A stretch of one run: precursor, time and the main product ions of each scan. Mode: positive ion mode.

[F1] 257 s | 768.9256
126.0251|21;149.1304|24;161.1344|36;175.0974|19;175.1513|35;189.1697|25;201.1633|55;208.0661|39;229.1615|20;314.1407|21;321.2578|25;339.2727|88;340.2629|24;382.2045|23;464.1022|19;464.1748|54;464.2802|999;465.2851|331;466.2830|103;467.2847|21;468.2814|21;482.2865|66;483.2941|42;486.2626|19;502.2215|122;503.2426|22;520.2037|19;522.2909|50

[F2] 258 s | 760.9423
126.0252|25;148.0050|14;149.1370|15;201.1677|31;208.0634|18;302.1454|15;339.2689|48;462.2674|20;464.1515|17;464.2823|999;465.2839|334;466.2879|78;467.2856|24;482.2886|138;483.2594|22;483.2971|37;484.3001|15;486.2620|218;487.2657|70;500.2984|28;504.2747|235;505.2740|86;506.2626|14;522.1805|20;522.2873|545;523.2115|19;523.2901|136;524.2879|54

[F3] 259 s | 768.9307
135.1216|25;161.1281|15;175.1533|22;201.1659|38;202.1649|13;208.0627|52;215.1800|50;288.1266|13;302.1385|16;316.1555|15;321.2529|18;339.2703|55;340.2666|26;382.1798|22;464.1887|43;464.2798|999;465.2836|267;466.2836|84;467.2939|22;482.2988|47;483.2924|43;500.2108|15;502.2339|82;503.2331|36;504.2764|23;520.2418|34;522.2770|48;523.2987|20

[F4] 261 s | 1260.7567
464.2814|999;465.2862|326;466.2875|96;482.2903|702;483.2980|193;484.2875|64;485.2886|25;500.2096|25;500.3044|353;501.3043|164;502.2992|33;522.1929|36;522.2858|522;523.2866|190;524.2946|56;981.6061|43;999.3644|26;999.5991|469;1000.6016|289;1001.5380|65;1001.6049|172;1002.5846|57;1016.6145|26;1021.5773|214;1022.5111|49;1022.5901|162;1023.5820|77;1024.6115|27

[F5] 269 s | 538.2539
121.1038|42;182.0860|31;217.1608|29;225.0494|30;299.0548|29;464.2733|30;486.3256|27;502.1883|53;502.2281|88;503.2063|48;503.2528|31;506.2680|29;520.1591|60;520.2411|351;521.1047|26;521.2527|77;522.1815|29;522.2386|38;522.3231|55;524.2599|24;538.2517|999

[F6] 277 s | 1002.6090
201.1658|13;208.0648|12;339.2687|28;464.2814|999;465.2849|326;466.2834|98;467.2831|20;482.2917|139;483.2953|48;484.2938|15;500.3027|33;501.3055|10;999.6032|11

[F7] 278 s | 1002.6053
201.1649|13;208.0655|13;339.2680|24;464.2817|999;465.2848|315;466.2834|96;467.2834|19;482.2916|142;483.2952|44;484.2938|17;500.3031|30;999.6041|10

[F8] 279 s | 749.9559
126.0255|21;149.1361|11;175.1521|12;201.1654|18;208.0652|18;215.1799|13;339.2655|34;340.2748|11;354.1725|13;464.2816|999;465.2854|325;466.2809|83;467.2856|17;482.2936|135;483.2953|36;484.2979|15;500.3078|23

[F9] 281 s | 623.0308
125.9935|33;269.9376|33;287.9488|42;289.9447|62;290.9303|42;291.9389|46;292.9234|36;309.9529|35;329.9607|47;331.9533|136;333.9523|43;351.9597|85;353.9542|46;373.9659|52;393.9718|248;395.9624|43;413.9755|146;415.9724|138;416.9587|35;455.9873|188;457.9851|65;475.9961|214;477.9882|373;478.9857|44;540.0059|999;541.0091|135;558.0172|319;623.0319|919

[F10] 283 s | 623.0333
269.9388|35;287.9471|38;289.9429|68;290.9281|43;291.9432|33;311.9491|45;329.9594|41;331.9532|109;333.9533|50;349.9626|35;351.9595|85;353.9550|60;373.9681|44;391.9724|38;393.9699|218;395.9668|42;413.9794|123;415.9709|157;455.9872|186;457.9819|70;475.9933|195;477.9887|404;478.9872|45;540.0049|999;541.0095|120;558.0159|341;559.0182|36;623.0323|919

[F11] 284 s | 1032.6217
126.0238|25;339.2542|18;399.3239|77;400.3389|16;417.3369|106;418.3380|22;435.3459|16;464.2817|999;465.1850|23;465.2826|322;466.2822|97;467.2890|20;479.2813|22;482.2921|189;483.3007|49;484.3025|18;486.2685|24;497.2850|27;500.3000|68;501.3192|19;502.2225|19;504.2754|27;505.2708|15;522.2858|100;523.2791|28;524.2996|15;544.2717|21;965.5020|38

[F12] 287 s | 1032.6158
201.1661|22;215.1808|25;339.2723|14;356.1903|10;399.3276|93;400.3280|30;417.3356|112;418.3338|44;464.2813|999;465.2862|293;466.2821|92;467.2776|20;479.2824|28;480.2608|11;482.2943|153;483.2984|55;484.2920|25;486.2672|12;497.2955|29;498.3012|17;500.3064|48;501.2961|19;504.2858|16;522.2908|48;523.2968|14;965.5272|12

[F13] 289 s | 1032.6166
201.1662|15;208.0694|17;339.2560|21;339.2779|21;399.3235|69;400.3278|16;417.3347|93;418.3029|13;418.3451|31;464.2812|999;465.2843|324;466.2838|97;475.3296|18;479.2819|47;480.2857|19;482.2942|175;483.2923|68;484.2891|15;497.2947|28;500.3056|85;501.2962|27;502.3050|17;504.2794|21;505.2774|20;522.2736|34;523.2871|15;934.6583|23;965.5114|30

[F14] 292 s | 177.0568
104.9627|13;111.0479|11;120.9979|19;121.0324|383;122.0355|36;149.0253|999;150.0011|16;150.0298|122;151.0346|21;167.0359|45;168.0387|15

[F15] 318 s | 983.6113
126.0173|25;149.1425|15;175.1448|15;189.1643|23;208.0630|39;243.1783|16;314.1426|19;339.2629|33;354.1750|17;431.3127|19;462.2774|19;464.1494|41;464.2812|999;465.2848|281;466.2112|27;466.2969|269;467.2921|51;468.2947|43;481.3043|15;482.2859|83;483.2427|19;483.2996|23;484.2912|15;488.2824|16;490.2644|14;500.2928|16;504.2193|16;506.2934|27

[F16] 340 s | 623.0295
109.1054|59;163.1480|53;177.1681|53;203.1799|77;217.1957|69;269.9399|51;289.9440|54;291.9397|62;329.9662|51;331.9544|184;351.9633|90;353.9577|63;373.9650|59;393.3501|53;393.9733|312;411.3581|88;411.9796|60;413.9774|154;415.9674|113;455.9855|273;457.9819|107;475.9950|286;477.9900|508;478.9815|56;540.0060|999;541.0114|136;558.0160|374;623.0284|996

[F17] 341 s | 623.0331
245.9364|49;269.9389|42;274.9299|46;287.9504|60;289.9415|85;291.9390|44;309.9500|45;311.9489|47;329.9529|89;331.9544|133;333.9429|53;349.9645|49;351.9553|137;353.9559|66;373.9600|55;393.9695|179;395.9652|48;413.9797|153;415.9692|137;455.9836|184;457.9763|54;475.9939|216;477.9879|406;478.9846|54;540.0053|999;540.9963|98;558.0141|319;623.0320|966

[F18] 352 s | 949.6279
104.1115|135;184.0753|368;185.0797|15;313.2760|29;454.2954|13;478.3307|72;479.3344|17;496.3376|999;497.3412|280;498.3417|50;518.3174|17

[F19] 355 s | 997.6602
104.1108|93;184.0750|257;185.0782|21;313.2720|22;367.3336|60;385.3448|32;464.2808|25;465.2931|15;478.3252|55;479.3339|13;496.3373|999;497.3408|289;498.2856|18;498.3441|62;499.3513|11

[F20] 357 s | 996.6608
104.1115|81;184.0756|300;185.0777|18;313.2726|16;367.3345|106;385.3424|48;464.2816|59;465.2901|22;478.3290|53;479.3326|22;496.3379|999;497.3420|286;498.2931|19;498.3449|55

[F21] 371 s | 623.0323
247.9377|65;274.9266|53;287.9489|73;289.9399|122;291.9411|66;309.9557|52;331.9538|117;333.9488|51;339.2922|61;351.9555|82;373.9634|88;391.9774|51;393.9714|259;395.3648|54;411.9775|50;413.9768|218;415.9673|168;455.9867|310;457.9846|95;475.9949|299;477.9879|473;478.9928|50;540.0062|999;541.0059|137;557.9318|56;558.0170|280;559.0253|78;623.0304|952

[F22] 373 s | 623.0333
125.9935|42;269.9336|47;287.9453|49;289.9452|85;290.9210|44;311.9482|45;329.9517|44;331.9560|171;351.9604|99;353.9554|47;354.9463|40;373.9672|55;393.9691|274;395.9745|62;413.3722|39;413.9762|168;415.9713|130;455.9884|205;457.9792|59;475.9936|223;477.9828|438;478.9638|61;540.0057|911;541.0134|99;557.9311|44;558.0161|292;559.0217|42;623.0325|999

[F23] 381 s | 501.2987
120.9665|39;126.0257|59;145.9991|23;164.0112|42;175.1476|28;176.9942|23;184.0716|26;185.0824|28;195.0044|83;201.1654|65;208.0650|55;215.1776|58;302.1455|35;308.9492|34;313.2747|36;321.2453|24;339.2612|57;340.2688|36;341.3055|254;381.3052|69;443.2515|120;461.2624|999;462.2681|84;464.2844|235;465.2869|64;466.2814|45;477.2174|69;495.2411|40

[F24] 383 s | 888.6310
104.1106|121;155.0170|29;184.0740|85;216.0652|85;310.3008|71;313.2685|44;341.2232|47;341.3036|999;342.3102|252;343.3148|47;359.0204|25;421.2213|29;421.2632|70;422.2578|44;464.2608|71;464.3022|146;465.3123|108;482.3242|420;483.2612|28;483.3085|116;487.1873|37;487.2833|135;488.2626|72;489.2746|34;524.3599|56;546.3453|231;547.3652|57;548.3621|51

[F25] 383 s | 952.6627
104.1110|275;105.1118|14;146.9833|18;184.0730|14;341.3070|13;487.2776|424;488.1738|11;488.2815|125;489.2680|16;489.2868|18;524.3640|32;546.3520|999;547.1986|10;547.3537|297;548.3591|59

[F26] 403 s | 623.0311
125.9949|45;168.0070|53;203.0522|41;269.9364|48;283.0210|95;287.9400|49;289.9406|92;290.9215|77;331.9452|102;333.9518|43;341.2998|72;351.9597|120;353.9543|67;373.9586|48;393.9714|234;413.9690|105;415.9734|155;455.9872|268;457.9843|86;475.9939|280;477.9896|432;478.9943|60;540.0066|999;541.0104|142;558.0172|257;559.0276|55;602.0236|53;623.0319|718

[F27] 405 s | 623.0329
125.9956|47;184.0751|56;267.9393|46;283.0193|129;287.9465|57;289.9470|115;290.9203|53;291.9425|61;331.9565|127;341.3040|73;351.9537|64;353.9585|66;354.9358|51;373.9697|46;393.9675|241;395.9633|63;413.9760|166;415.9674|113;455.9817|151;457.9874|44;475.9908|163;477.9906|402;478.9857|51;539.9098|65;540.0043|999;540.9989|84;558.0170|313;623.0320|976

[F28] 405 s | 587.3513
98.9908|482;99.0492|54;109.0314|344;127.0407|100;138.0843|54;140.0728|228;145.0524|89;146.0524|72;155.0161|130;163.0189|58;163.0657|165;173.0246|84;260.7965|52;261.0378|999;262.0373|84;263.0548|53;267.1145|53;306.2658|56;322.1111|56;327.3197|102;463.3354|52;473.2942|78;488.2736|52;558.0014|71

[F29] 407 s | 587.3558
97.0324|52;98.9883|497;99.0467|82;99.1251|59;102.0317|51;104.1182|49;109.0318|519;116.9919|54;127.0449|54;140.0686|51;153.0606|59;155.0165|115;163.0593|190;173.0245|166;184.0730|56;197.2280|51;205.0940|50;243.0319|93;261.0365|999;262.0475|71;264.2670|70;269.2523|50;327.3215|117;337.2154|71;349.2478|59;425.3073|78;506.3022|86;506.3591|54

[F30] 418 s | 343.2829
125.0009|96;130.1313|52;147.1060|59;149.0104|78;184.0737|999;233.1251|56;256.2611|70;264.2124|84;264.2703|587;265.2721|231;266.2767|106;308.3038|54;325.2672|60;327.0719|53

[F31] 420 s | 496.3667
98.9874|86;104.1129|233;109.1016|19;125.0035|118;126.0005|27;140.0721|27;142.0273|23;145.1018|18;155.0118|32;173.0296|52;184.0747|999;185.0704|33;201.1627|48;208.0676|35;226.9193|19;231.1588|21;239.2434|19;258.1222|23;274.1149|18;313.2657|46;350.3449|26;355.3563|33;380.3256|21;390.2666|21;464.2758|33;478.3145|27;479.3398|18;493.2989|27

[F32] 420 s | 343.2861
95.0938|52;97.1069|49;105.0744|70;124.9857|49;125.0025|120;151.0963|47;184.0776|999;185.0780|96;202.1018|56;204.0407|49;222.2184|61;235.1672|54;254.2798|63;263.0481|50;264.2207|53;264.2664|665;265.2548|94;265.2718|105;327.0782|92

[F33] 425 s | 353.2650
95.0703|21;95.0914|18;97.0738|27;97.1112|31;107.0869|18;119.1171|21;125.0012|43;136.9399|19;139.1175|24;163.1472|32;184.0754|999;185.0785|114;192.1063|22;209.2198|22;221.0801|19;256.2709|25;264.2686|593;265.2458|46;265.2744|87;309.2966|21

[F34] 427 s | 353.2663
109.0972|30;110.1013|34;125.0024|210;184.0101|24;184.0739|999;185.0727|64;222.2264|27;256.2504|27;264.2136|40;264.2667|588;265.2720|107;269.2755|27;321.3244|24;351.2387|52;353.2687|31

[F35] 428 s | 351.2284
117.0749|31;125.0034|109;133.0971|26;155.0389|30;184.0764|999;184.9994|31;185.0788|89;200.0692|26;222.2102|28;256.2688|30;264.2688|650;265.2703|117;269.0170|27;323.1272|27;331.1797|27;339.2097|36

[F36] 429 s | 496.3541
104.1116|153;125.0048|70;133.1048|26;140.0656|58;143.0866|38;149.1009|27;159.1283|30;167.0815|27;173.0206|27;174.0359|23;175.1502|49;184.0044|21;184.0750|999;185.0803|50;208.0669|50;242.1742|30;299.0649|21;313.2704|73;322.3436|107;323.3275|43;323.3521|110;328.1559|26;340.3743|24;343.1953|36;395.2574|25;458.2708|23;464.2729|58;496.3527|71

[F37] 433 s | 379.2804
95.0934|39;121.0599|46;123.1067|43;173.1318|87;201.0128|41;202.1299|42;249.2002|43;321.2209|43;334.3375|44;337.1841|52;340.2368|45;377.2740|44;379.2807|999

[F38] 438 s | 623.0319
245.9377|62;247.9229|48;274.9309|50;287.9442|57;289.9442|73;290.9311|64;291.9301|56;329.9495|52;331.9533|144;333.9487|105;343.1901|59;351.9619|104;353.9494|79;373.9621|55;393.9671|188;395.9672|58;413.9755|155;415.9696|199;455.9877|214;457.9793|99;475.9924|230;477.9919|445;478.9629|60;539.9025|77;540.0079|999;541.0090|161;558.0116|317;623.0303|885

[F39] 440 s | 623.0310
265.9433|45;272.9397|43;289.9498|77;290.0132|44;291.9426|73;292.9195|41;309.9424|51;329.9659|51;331.9526|69;351.9661|67;352.9333|49;353.9537|57;354.9382|42;371.9712|46;391.9781|59;393.9662|239;395.9543|51;413.9793|92;415.9720|159;455.9898|172;457.9830|76;475.9911|182;477.9947|327;478.9922|61;540.0057|999;541.0067|108;558.0142|343;623.0262|657

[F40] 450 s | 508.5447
109.1099|26;124.9958|35;144.9932|22;184.0681|54;195.0044|25;256.2676|53;270.3051|33;284.2867|45;339.2845|30;378.2905|22;419.9955|25;478.3792|25;506.5307|37;508.5427|999

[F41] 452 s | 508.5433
104.1059|34;125.0000|27;135.1255|27;166.9813|29;179.0531|29;184.0763|35;212.9411|31;256.2303|31;256.2620|69;270.3157|32;274.2748|43;283.2618|109;284.2582|55;284.2939|58;285.2902|32;469.3635|31;506.3544|33;506.5053|27;508.5399|999

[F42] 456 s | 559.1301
223.0607|44;224.0674|36;225.0071|12;225.0458|79;226.0470|22;227.0411|44;283.0345|16;285.0129|42;286.0094|34;286.9465|10;287.0139|29;288.0089|18;299.0618|35;300.0595|55;301.0586|78;302.0637|25;303.0268|14;304.0117|12;305.0090|15;355.0663|25;356.0295|23;356.0725|32;357.0659|72;358.0675|42;359.0483|16;373.0907|10;375.0720|15;559.1288|999

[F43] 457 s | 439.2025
136.9383|43;149.1280|57;153.0767|60;155.0180|41;173.1317|43;233.1640|39;280.3074|52;327.0772|999;328.0299|58;328.0598|69;328.0895|102;383.1439|159;384.1407|100;436.2690|55;437.2900|55;437.3148|50;439.2018|143

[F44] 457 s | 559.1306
169.0606|18;223.0656|61;224.0617|62;225.0443|101;226.0441|57;227.0409|83;228.0406|28;229.0467|14;252.9636|13;268.9914|20;285.0159|45;286.0091|53;287.0164|44;288.0126|13;299.0708|34;300.0631|54;301.0593|111;302.0577|44;304.0269|16;305.0179|30;355.0794|27;356.0705|45;357.0630|90;358.0613|37;359.0642|20;362.0030|16;375.0797|13;559.1304|999

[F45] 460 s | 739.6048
116.9959|30;120.9716|28;139.1360|28;161.1361|36;164.0130|45;184.0723|329;205.1034|29;216.8770|37;245.1525|31;341.3248|28;355.0139|32;359.1497|28;365.2294|34;370.2976|28;377.2737|36;379.1917|28;381.2952|999;382.2993|151;382.3522|28;383.3083|63;533.4515|28;736.5281|27

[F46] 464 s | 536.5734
148.0101|10;184.0749|12;270.2749|9;270.3149|22;284.2928|21;285.0048|6;285.2903|10;286.3040|6;287.3171|5;296.2935|7;296.3268|6;296.3573|5;298.3488|24;299.0599|12;312.3237|28;314.3096|6;355.0595|12;357.0641|5;360.3202|6;492.5467|6;498.2828|5;534.4846|6;534.5449|16;536.5743|999

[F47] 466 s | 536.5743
104.0709|6;125.0086|8;161.1104|6;184.0738|10;225.0518|6;269.3199|5;270.3207|24;284.2928|12;285.0069|5;286.3147|10;298.2861|6;298.3442|33;312.3209|19;313.3307|9;355.0731|7;502.2553|5;534.5591|21;536.5746|999

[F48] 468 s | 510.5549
95.0921|28;104.1130|30;149.1340|17;183.1730|17;184.0814|73;211.2159|17;219.1700|22;228.2308|23;239.1603|19;239.2338|204;240.2376|77;242.2777|26;256.2628|69;263.1315|17;267.2650|82;270.2537|17;270.3110|88;271.3172|34;283.2419|28;283.2665|27;286.3125|24;298.3436|18;359.2266|17;499.3277|18;508.2939|23;508.5432|162;510.5571|999

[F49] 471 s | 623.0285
125.9912|51;267.9473|59;269.9413|56;285.9535|64;289.9464|121;290.9242|63;291.9489|58;309.9517|66;329.9722|71;331.9515|153;333.9435|62;349.9632|90;351.9628|132;353.9590|75;393.9709|236;394.9692|55;395.9704|65;413.9676|242;415.9716|142;455.9838|234;457.9764|123;475.9945|303;477.9896|447;539.8665|63;540.0060|999;541.0134|91;558.0196|336;623.0312|882

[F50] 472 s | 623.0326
204.9797|67;274.9314|60;287.9450|52;311.9458|58;331.9587|116;333.9455|72;351.9606|118;352.9399|58;354.9489|56;373.9673|89;391.9754|62;393.9702|206;394.9711|73;411.9800|55;413.9820|163;414.9571|60;415.9714|189;455.9836|181;457.9831|84;475.9848|172;477.0052|64;477.9875|429;478.9897|54;540.0044|999;541.0047|105;558.0148|331;559.0129|55;623.0311|911

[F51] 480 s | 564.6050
296.3162|8;298.3047|7;298.3463|50;312.3257|18;425.4003|5;562.5850|28;564.6057|999

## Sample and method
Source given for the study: animalia
Instrument: maXis
Preparation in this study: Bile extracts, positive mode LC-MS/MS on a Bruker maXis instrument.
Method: positive mode LC-MS/MS, maXis
Material: bile
Project: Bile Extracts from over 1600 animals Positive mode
